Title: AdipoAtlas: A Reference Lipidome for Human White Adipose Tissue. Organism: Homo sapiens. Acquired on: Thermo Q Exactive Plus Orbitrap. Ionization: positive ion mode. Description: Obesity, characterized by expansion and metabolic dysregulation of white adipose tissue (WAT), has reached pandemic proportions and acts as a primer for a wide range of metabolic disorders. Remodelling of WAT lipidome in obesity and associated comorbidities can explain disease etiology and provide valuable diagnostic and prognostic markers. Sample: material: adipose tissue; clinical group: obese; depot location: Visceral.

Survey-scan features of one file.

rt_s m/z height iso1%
1577 158.027 1.7e7 -
1577 100.646 1.0e7 -
1578 100.535 4.2e7 -
1578 226.205 2.2e6 23
1578 100.647 2.6e7 -
1578 100.758 8.7e6 -
1578 141.000 6.0e6 -
1579 102.128 4.4e7 -
1580 103.426 5.7e6 -
1580 605.550 4.5e6 -
1580 909.787 1.8e7 67
1582 102.128 4.6e7 -
1582 606.553 2.2e6 -
1582 100.536 3.9e7 -
1583 216.085 1.1e7 -
1585 141.000 6.6e6 -
1586 102.128 7.1e7 0
1586 158.027 2.3e7 -
1586 216.085 1.2e7 -
1587 100.076 3.7e6 -
1588 904.879 3.0e6 -
1588 216.085 1.3e7 -
1591 100.536 2.4e7 -
1591 144.982 7.6e6 -
1591 158.027 2.2e7 -
1591 141.000 6.7e6 -
1592 102.128 8.5e7 -
1592 834.790 6.7e6 59
1592 103.426 4.1e6 -
1593 198.185 1.2e7 -
1593 860.806 9.1e6 65
1594 603.534 2.6e6 49
1595 102.128 8.4e7 8
1595 926.764 4.3e6 -
1595 214.085 2.2e6 -
1596 100.647 1.2e7 -
1596 215.089 2.5e6 -
1596 102.128 9.0e7 7
1596 216.085 1.3e7 -
1598 214.085 2.1e6 -
1600 102.128 9.6e7 -
1600 216.085 1.4e7 -
1601 100.536 1.4e7 -
1602 103.426 3.8e6 -
1602 100.076 4.4e6 -
1603 141.000 7.8e6 -
1603 215.089 2.3e6 -
1603 149.023 2.1e6 -
1605 925.761 6.3e6 -
1605 100.076 4.0e6 -
1605 158.027 2.5e7 -
1606 103.956 2.7e6 -
1607 216.085 1.4e7 -
1607 100.076 3.9e6 -
1608 956.863 2.0e7 -
1608 214.084 2.3e6 -
1609 216.085 1.4e7 -
1609 149.023 2.6e6 -
1609 141.000 8.0e6 -
1609 961.819 2.4e6 73
1610 214.095 2.1e6 -
1611 957.867 1.4e7 33
1613 867.820 3.7e6 -
1613 158.027 2.6e7 -
1613 216.085 1.5e7 -
1614 214.085 2.3e6 -
1615 866.817 5.7e6 -
1615 141.000 8.1e6 -
1616 158.027 2.6e7 7
1616 100.536 5.1e6 -
1616 103.956 2.7e6 -
1616 149.023 2.4e6 -
1617 146.980 5.0e6 -
1617 100.076 4.2e6 -
1618 892.832 1.5e7 60
1619 919.851 4.1e6 -
1619 149.023 2.7e6 -
1620 214.095 2.3e6 -
1621 214.084 2.8e6 -
1622 890.817 2.7e6 65
1622 149.023 2.6e6 -
1623 103.956 3.0e6 -
1623 935.803 8.5e6 -
1626 216.085 1.6e7 -
1626 936.807 5.5e6 -
1626 951.777 4.3e6 -
1627 214.085 2.6e6 -
1628 952.781 2.8e6 -
1628 149.023 2.7e6 -
1629 158.027 2.7e7 -
1631 214.095 2.2e6 -
1632 144.982 1.2e7 -
1633 158.027 2.8e7 -
1633 149.023 2.8e6 -
1635 214.085 2.3e6 -
1636 198.185 1.5e7 -
1636 886.822 2.3e6 62
1637 141.000 9.0e6 -
1638 103.956 3.4e6 -
1638 149.023 2.7e6 -
